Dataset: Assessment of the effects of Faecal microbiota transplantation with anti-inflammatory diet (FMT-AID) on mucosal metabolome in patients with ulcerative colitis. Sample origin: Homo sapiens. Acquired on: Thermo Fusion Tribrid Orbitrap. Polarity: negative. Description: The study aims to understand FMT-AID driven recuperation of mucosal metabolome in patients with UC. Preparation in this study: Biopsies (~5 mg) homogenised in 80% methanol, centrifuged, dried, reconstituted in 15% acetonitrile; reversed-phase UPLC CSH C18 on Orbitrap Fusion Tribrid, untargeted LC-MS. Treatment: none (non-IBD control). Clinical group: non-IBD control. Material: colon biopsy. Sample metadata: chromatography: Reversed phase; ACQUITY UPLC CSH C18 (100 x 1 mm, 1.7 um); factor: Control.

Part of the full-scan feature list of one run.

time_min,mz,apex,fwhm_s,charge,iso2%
4.57,168.9906,8.5e3,66,-,-
4.57,437.8487,8.2e3,46,-,-
4.57,185.0568,8.2e3,7,-,-
4.57,324.5293,7.3e3,18,-,-
4.57,320.0519,7.2e3,12,-,-
4.57,248.0782,6.8e3,12,-,-
4.57,190.9461,5.3e3,16,-,-
4.60,285.9087,1.0e5,195,-,-
4.60,226.9181,6.1e4,189,-,-
4.60,301.1519,4.8e4,14,-,-
4.60,205.0718,2.6e4,405,-,-
4.60,291.8652,1.8e4,55,-,-
4.60,440.2881,1.7e4,12,-,-
4.60,415.1949,1.5e4,7,-,-
4.60,284.1618,1.4e4,11,-,-
4.60,388.1728,1.3e4,12,-,-
4.60,236.0929,1.3e4,21,-,-
4.60,502.2269,1.2e4,11,-,-
4.60,309.8702,1.2e4,139,-,-
4.60,101.9407,1.1e4,293,-,-
4.60,327.1677,9.4e3,16,-,-
4.60,259.9339,9.3e3,48,-,-
4.63,326.1247,1.0e5,12,1,-
4.63,164.0352,2.9e4,12,-,-
4.63,293.1145,1.5e4,9,-,-
4.63,394.1122,1.4e4,9,-,-
4.63,670.3171,1.4e4,9,-,-
4.63,143.0712,1.3e4,251,-,-
4.63,160.9391,1.1e4,119,-,-
4.63,104.0207,1.1e4,100,-,-
4.63,236.9266,9.7e3,160,-,-
4.63,270.1461,9.3e3,9,-,-
4.63,205.9327,8.9e3,52,-,-
4.63,353.1833,8.3e3,9,-,-
4.63,340.9932,7.6e3,20,-,-
4.63,183.0663,7.1e3,14,-,-
4.63,168.0302,6.7e3,30,-,-
4.63,277.8770,6.7e3,23,-,-
4.63,155.0713,6.2e3,25,-,-
4.63,173.0091,5.7e3,14,-,-
4.66,595.1425,7.1e4,12,1,-
4.66,447.1922,3.8e4,9,-,-
4.66,299.0635,3.6e4,9,-,-
4.66,611.1368,3.3e4,20,-,-
4.66,225.8974,2.8e4,59,-,-
4.66,271.0760,1.6e4,9,-,-
4.66,352.8538,1.3e4,137,-,-
4.66,373.1730,1.1e4,16,-,-
4.66,237.9304,8.8e3,156,-,-
4.66,180.0666,8.0e3,50,-,-
4.66,325.9012,6.3e3,43,-,-
4.66,91.2350,6.3e3,9,-,-
4.69,201.1245,2.8e4,14,-,-
4.69,105.0170,2.2e4,107,-,-
4.69,423.0020,1.9e4,73,-,-
4.69,151.0226,1.3e4,103,-,-
4.69,489.2318,1.1e4,9,-,-
4.69,174.0560,9.0e3,7,-,-
4.69,258.1462,8.4e3,11,-,-
4.69,359.8712,8.2e3,46,-,-
4.69,421.8837,8.1e3,44,-,-
4.69,159.0298,7.7e3,119,-,-
4.69,237.9078,7.6e3,9,-,-
4.69,174.9603,6.3e3,7,-,-
4.72,145.9307,1.0e5,322,-,-
4.72,158.0822,8.8e4,12,-,-
4.72,225.0881,6.8e4,11,-,-
4.72,303.9137,4.0e4,174,-,-
4.72,314.1725,2.2e4,9,-,-
4.72,310.0935,1.5e4,9,-,-
4.72,448.1841,1.3e4,9,-,-
4.72,212.9975,1.1e4,91,-,-
4.72,233.9470,9.5e3,172,-,-
4.72,248.9189,7.8e3,23,-,-
4.72,218.9635,6.4e3,11,-,-
4.75,309.1092,7.1e4,9,-,-
4.75,187.1088,5.9e4,14,-,-
4.75,449.5882,2.1e4,12,-,-
4.75,426.0224,1.8e4,213,-,-
4.75,610.0596,1.2e4,125,-,-
4.75,387.1888,1.0e4,18,-,-
4.75,640.1027,1.0e4,25,-,-
4.75,208.9342,9.7e3,27,-,-
4.75,227.8945,8.9e3,155,-,-
4.75,279.1352,7.7e3,7,-,-
4.75,198.8853,6.8e3,37,-,-
4.78,91.0130,4.3e4,18,-,-
4.78,146.9232,3.4e4,25,-,-
4.78,91.0013,3.0e4,20,-,-
4.78,376.0666,1.9e4,57,-,-
4.78,586.2847,1.2e4,9,-,-
4.78,302.1723,9.6e3,12,-,-
4.78,255.0964,9.4e3,9,-,-
4.78,653.1028,9.0e3,39,-,-
4.78,286.9085,7.9e3,52,-,-
4.78,374.1095,7.5e3,7,-,-
4.78,199.0013,7.4e3,36,-,-
4.78,231.8714,6.9e3,14,-,-
4.81,221.0932,6.4e4,9,-,-
4.81,186.9295,4.2e4,194,-,-
4.81,531.3151,4.0e4,11,-,-
4.81,307.8907,2.1e4,174,-,-
4.81,245.0967,1.7e4,14,-,-
4.81,359.1938,1.5e4,9,-,-
4.81,185.0431,1.4e4,11,-,-
4.81,596.1265,1.0e4,23,-,-
4.81,169.0505,8.3e3,76,-,-
4.81,489.5714,7.7e3,12,-,-
4.81,426.5610,7.1e3,11,-,-
4.81,148.9389,6.4e3,30,-,-
4.81,438.5763,5.5e3,16,-,-
4.84,403.1448,3.4e4,9,-,-
4.84,368.1693,2.2e4,7,-,-
4.84,156.0665,2.1e4,384,-,-
4.84,651.3002,2.0e4,11,-,-
4.84,444.2467,1.8e4,7,-,-
4.84,334.1411,1.6e4,14,-,-
4.84,175.0611,1.0e4,9,-,-
4.84,194.9898,7.7e3,135,-,-
4.84,89.0265,6.9e3,20,-,-
4.84,282.0363,6.3e3,14,-,-
4.84,374.1394,6.0e3,7,-,-
4.87,259.1301,4.8e4,11,-,-
4.87,300.1818,2.3e4,7,-,-
4.87,177.0404,1.7e4,469,-,-
4.87,446.2260,1.5e4,9,-,-
4.87,116.9303,1.5e4,23,-,-
4.87,454.2309,1.4e4,11,-,-
4.87,232.9351,1.3e4,212,-,-
4.87,153.0192,1.1e4,171,-,-
4.87,305.0280,9.1e3,52,-,-
4.87,137.9911,6.0e3,27,-,-
4.90,345.1781,7.6e4,11,1,-
4.90,245.1144,2.3e4,11,-,-
4.90,404.0156,1.7e4,5,-,-
4.90,506.2009,1.2e4,7,-,-
4.90,420.2508,6.4e3,20,-,-
4.93,286.0910,1.1e5,9,-,-
4.93,464.2504,3.5e4,7,-,-
4.93,277.1195,3.2e4,11,-,-
4.93,318.0288,3.0e4,9,-,-
4.93,88.0402,2.5e4,11,-,-
4.93,281.0993,2.4e4,9,-,-
4.93,316.0710,1.9e4,7,-,-
4.93,352.1040,1.7e4,11,-,-
4.93,348.0615,1.7e4,9,-,-
4.93,449.1793,1.7e4,7,-,-
4.93,207.0874,1.5e4,11,-,-
4.93,261.8511,1.4e4,112,-,-
4.93,227.1037,1.0e4,7,-,-
4.93,440.2154,9.9e3,7,-,-
4.93,240.9029,7.8e3,52,-,-
4.93,159.9792,6.3e3,14,-,-
4.93,379.0506,6.0e3,11,-,-
4.96,214.0486,5.3e4,226,-,-
4.96,440.2629,3.9e4,11,-,-
4.96,304.5262,3.2e4,107,-,-
4.96,456.1640,2.8e4,9,-,-
4.96,396.1271,2.2e4,9,-,-
4.96,708.3216,2.0e4,7,-,-
4.96,254.0802,2.0e4,7,-,-
4.96,229.8743,1.7e4,185,-,-
4.96,473.2366,1.6e4,11,-,-
4.96,385.1732,1.3e4,11,-,-
4.96,219.0776,9.4e3,12,-,-
4.96,211.0838,8.4e3,18,-,-
4.96,252.9035,7.7e3,39,-,-
4.96,202.0722,7.3e3,28,-,-
4.96,514.8935,7.1e3,34,-,-
4.96,299.9192,5.9e3,32,-,-
4.99,257.9138,2.7e4,192,-,-
4.99,549.0879,2.6e4,73,-,-
4.99,438.0747,2.0e4,32,-,-
4.99,275.0887,2.0e4,7,-,-
4.99,773.3804,1.6e4,11,-,-
4.99,278.0672,1.4e4,14,-,-
4.99,206.0459,8.2e3,11,-,-
5.01,244.1304,2.6e4,12,-,-
5.01,387.2251,2.1e4,7,-,-
5.01,275.8799,1.9e4,174,-,-
5.01,513.1954,1.3e4,9,-,-
5.01,359.1574,1.1e4,18,-,-
5.01,332.1466,9.2e3,7,-,-
5.01,135.9019,7.1e3,32,-,-
5.01,213.8876,5.7e3,14,-,-
5.04,239.9031,1.0e5,194,-,-
5.04,118.9267,4.0e4,457,-,-
5.04,248.9001,3.2e4,196,-,-
5.04,353.8962,2.3e4,171,-,-
5.04,254.9171,2.2e4,75,-,-
5.04,314.1724,1.4e4,7,-,-
5.04,89.0148,1.3e4,21,-,-
5.04,157.9008,1.2e4,43,-,-
5.04,457.5857,1.1e4,37,-,-
5.04,197.9024,1.1e4,133,-,-
5.04,184.0615,1.1e4,325,-,-
5.04,573.2641,9.2e3,11,-,-
5.04,116.9142,8.3e3,57,-,-
5.04,286.9699,8.1e3,44,-,-
5.04,112.9720,7.7e3,52,-,-
5.04,115.0035,7.6e3,36,-,-
5.04,194.0459,7.5e3,18,-,-
5.04,96.9492,6.2e3,18,-,-
5.04,231.8714,5.9e3,14,-,-
5.07,430.2309,3.6e4,11,-,-
5.07,231.0446,2.6e4,11,-,-
5.07,127.0399,1.8e4,203,-,-
5.07,185.0567,1.4e4,12,-,-
5.07,371.1938,1.4e4,18,-,-
5.07,328.9039,1.2e4,50,-,-
5.07,508.8765,9.6e3,44,-,-
5.07,161.0818,7.8e3,14,-,-
5.07,237.9078,7.7e3,139,-,-
5.07,208.9342,7.3e3,21,-,-
5.07,277.8770,7.0e3,16,-,-
5.10,90.9933,3.1e4,16,-,-
5.10,727.4003,2.5e4,9,1,-
5.10,288.1567,2.3e4,16,-,-
5.10,498.2685,2.1e4,7,-,-
5.10,318.1131,1.8e4,11,-,-
5.10,314.1360,1.7e4,11,-,-
5.10,316.8875,1.4e4,52,-,-
5.10,154.0509,1.3e4,66,-,-
5.10,130.0589,1.1e4,455,-,-
5.10,155.0712,5.5e3,14,-,-
5.13,588.1102,3.4e4,57,1,-
5.13,365.8838,2.0e4,55,-,-
5.13,779.3589,1.6e4,7,-,-
5.13,89.0336,1.5e4,73,-,-
5.13,483.2190,1.3e4,7,-,-
5.13,112.9870,1.3e4,25,-,-
5.13,116.9424,8.7e3,57,-,-
5.13,300.9023,7.9e3,43,-,-
5.13,322.1410,7.4e3,9,-,-
5.13,322.9045,6.8e3,52,-,-
5.13,384.8750,6.7e3,20,-,-
5.13,294.9838,6.4e3,41,-,-
5.13,96.9705,6.1e3,9,-,-
5.13,248.9189,5.8e3,14,-,-
5.13,326.9039,5.8e3,20,-,-
5.13,91.2349,5.3e3,14,-,-
5.16,263.0093,5.8e4,251,-,-
5.16,335.8911,5.4e4,197,-,-
5.16,184.9159,3.3e4,295,-,-
5.16,628.0704,3.1e4,123,1,-
5.16,359.8526,1.2e4,50,-,-
5.16,385.8737,1.0e4,44,-,-
5.16,174.0771,9.5e3,7,-,-
5.16,489.5716,8.5e3,28,-,-
5.16,238.9318,8.2e3,37,-,-
5.16,199.0976,7.6e3,78,-,-
5.16,166.9432,6.5e3,23,-,-
5.19,176.0386,3.7e4,14,-,-
5.19,146.9232,2.9e4,27,-,-
5.19,583.2737,2.6e4,9,-,-
5.19,251.1039,1.9e4,9,-,-
5.19,278.1148,1.5e4,7,-,-
5.19,375.8781,1.4e4,185,-,-
5.19,189.0768,1.2e4,9,-,-
5.19,121.9439,6.8e3,16,-,-
5.19,320.8865,6.4e3,12,-,-
5.19,271.9295,6.2e3,14,-,-
5.19,139.0148,6.1e3,16,-,-
5.22,961.3165,3.7e4,28,1,-
5.22,482.2164,2.0e4,7,-,-
5.22,180.9125,1.4e4,235,-,-
5.22,373.1732,1.4e4,12,-,-
5.22,375.1300,1.2e4,14,-,-
5.22,341.1833,8.7e3,12,-,-
5.22,302.0520,7.4e3,12,-,-
5.22,168.0302,6.5e3,12,-,-
5.22,148.9389,6.1e3,7,-,-
5.22,340.9933,6.0e3,21,-,-
5.22,327.8593,5.9e3,20,-,-
5.25,364.1531,2.1e4,7,-,-
5.25,332.1291,2.1e4,14,-,-
5.25,154.9749,1.7e4,62,-,-
5.25,335.1363,1.7e4,14,-,-
5.25,296.1254,1.2e4,7,-,-
5.25,668.0959,1.2e4,137,-,-
5.25,324.1930,9.4e3,18,-,-
5.25,175.0611,8.6e3,14,-,-
5.25,150.9816,7.8e3,25,-,-
5.25,174.9605,7.4e3,52,-,-
5.25,162.9823,5.9e3,14,-,-
5.28,382.1006,8.3e4,12,1,-
5.28,185.0431,4.9e4,11,-,-
5.28,123.0086,3.7e4,401,-,-
5.28,315.1676,2.1e4,14,-,-
5.28,316.1516,1.9e4,28,-,-
5.28,308.1254,1.8e4,9,-,-
5.28,289.8856,1.7e4,188,-,-
5.28,202.0333,1.6e4,7,-,-
5.28,247.0138,1.3e4,9,-,-
5.28,395.1574,1.2e4,9,-,-
5.28,759.2402,9.2e3,14,-,-
5.28,450.0884,8.8e3,7,-,-
5.28,336.8909,8.5e3,43,-,-
5.31,221.0932,3.9e4,11,-,-
5.31,346.1621,1.9e4,28,-,-
5.31,245.1144,1.6e4,16,-,-
5.31,162.0196,8.8e3,34,-,-
5.31,261.9783,8.8e3,7,-,-
5.31,208.9342,7.9e3,12,-,-
5.31,225.0170,7.4e3,25,-,-
5.34,167.0325,8.3e4,9,-,-
5.34,213.0381,5.3e4,9,-,-
5.34,229.0031,3.2e4,7,-,-
5.34,235.0201,2.6e4,9,-,-
5.34,101.0606,2.5e4,9,-,-
5.34,83.0501,2.5e4,9,-,-
5.34,365.1356,1.5e4,7,-,-
5.34,296.9906,1.4e4,7,-,-
5.34,649.0821,1.3e4,94,-,-
5.34,329.1833,7.7e3,9,-,-
5.34,96.9493,5.9e3,7,-,-
5.37,261.0414,2.5e4,7,-,-
5.37,758.2368,2.2e4,36,-,-
5.37,461.9983,1.7e4,9,-,-
5.37,303.0079,1.3e4,7,-,-
5.37,73.0293,8.6e3,87,-,-
5.37,100.0038,7.8e3,156,-,-
5.37,359.1939,7.7e3,7,-,-
5.37,216.9095,7.5e3,14,-,-
5.37,201.0769,7.4e3,30,-,-
5.37,604.2776,6.6e3,7,-,-
5.37,237.9166,6.2e3,23,-,-
5.40,429.1546,7.7e4,7,-,-
5.40,394.0107,5.7e4,9,-,-
5.40,407.1727,5.7e4,7,-,-
5.40,348.0052,5.0e4,9,-,-
5.40,401.0281,4.9e4,9,-,-
5.40,298.1411,4.1e4,9,-,-
5.40,91.0127,3.6e4,16,-,-
5.40,407.0451,2.8e4,9,-,-
5.40,469.0156,2.3e4,9,-,-
5.40,351.0135,2.2e4,7,-,-
5.40,443.9931,1.9e4,7,-,-
5.40,393.1782,1.7e4,7,-,-
5.40,387.1887,1.4e4,11,-,-
5.40,329.0288,1.1e4,7,-,-
5.40,689.0744,8.8e3,116,-,-
5.40,137.9911,8.8e3,23,-,-
5.43,456.2103,2.9e4,9,-,-
5.43,313.0422,8.6e3,7,-,-
5.43,317.0631,7.8e3,7,-,-
5.43,182.0458,6.6e3,11,-,-
5.43,111.0450,6.5e3,28,-,-
5.43,147.0661,6.2e3,32,-,-
5.46,565.0481,1.0e5,219,-,-
5.46,345.0528,5.3e4,12,-,-
5.46,497.1892,4.4e4,9,-,-
5.46,199.0877,3.4e4,11,-,-
5.46,583.3604,3.2e4,7,-,-
5.46,307.0760,2.5e4,11,-,-
5.46,384.1302,2.4e4,7,-,-
5.46,90.9946,2.4e4,18,-,-
5.46,293.0603,1.6e4,12,-,-
5.46,323.0708,1.2e4,7,-,-
5.46,96.9613,1.0e4,14,-,-
5.46,171.9469,8.4e3,71,-,-
5.46,420.2506,7.5e3,20,-,-
5.46,150.9820,7.3e3,25,-,-
5.46,143.9350,6.4e3,21,-,-
5.49,291.1352,7.7e4,9,-,-
5.49,667.0925,5.4e4,128,-,-
5.49,142.0661,5.1e4,9,-,-
5.49,272.1618,4.2e4,11,-,-
5.49,227.1038,2.6e4,14,-,-
5.49,259.0760,2.5e4,9,-,-
5.49,295.1277,1.6e4,18,-,-
5.49,278.1149,1.3e4,7,-,-
5.49,262.0835,8.9e3,11,-,-
5.49,96.9616,8.1e3,18,-,-
5.49,321.0553,7.9e3,7,-,-
5.49,139.0399,6.9e3,41,-,-
5.52,227.1402,9.2e4,20,1,-
5.52,195.0524,5.2e4,7,-,-
5.52,91.0131,3.6e4,18,-,-
5.52,257.9844,2.7e4,9,-,-
5.52,732.2888,2.6e4,7,-,-
5.52,124.0402,2.2e4,476,-,-
5.52,513.3408,1.9e4,11,-,-
5.52,551.2473,1.7e4,7,-,-
5.52,513.2682,1.0e4,7,-,-
5.52,394.1251,7.9e3,50,-,-
5.52,252.9036,7.4e3,112,-,-
5.52,132.0123,7.4e3,16,-,-
5.52,238.0722,7.3e3,12,-,-
5.55,219.0511,6.8e4,14,-,-
5.55,400.1979,6.2e4,9,1,-
5.55,249.0382,3.5e4,7,-,-
5.55,544.2264,2.8e4,9,-,-
5.55,302.1359,2.7e4,11,-,-
5.55,416.2153,2.4e4,11,-,-
5.55,176.0353,2.3e4,27,-,-
5.55,381.2146,2.2e4,11,-,-
5.55,349.1195,1.5e4,9,-,-
5.55,175.0635,1.4e4,7,-,-
5.55,162.9337,1.2e4,71,-,-
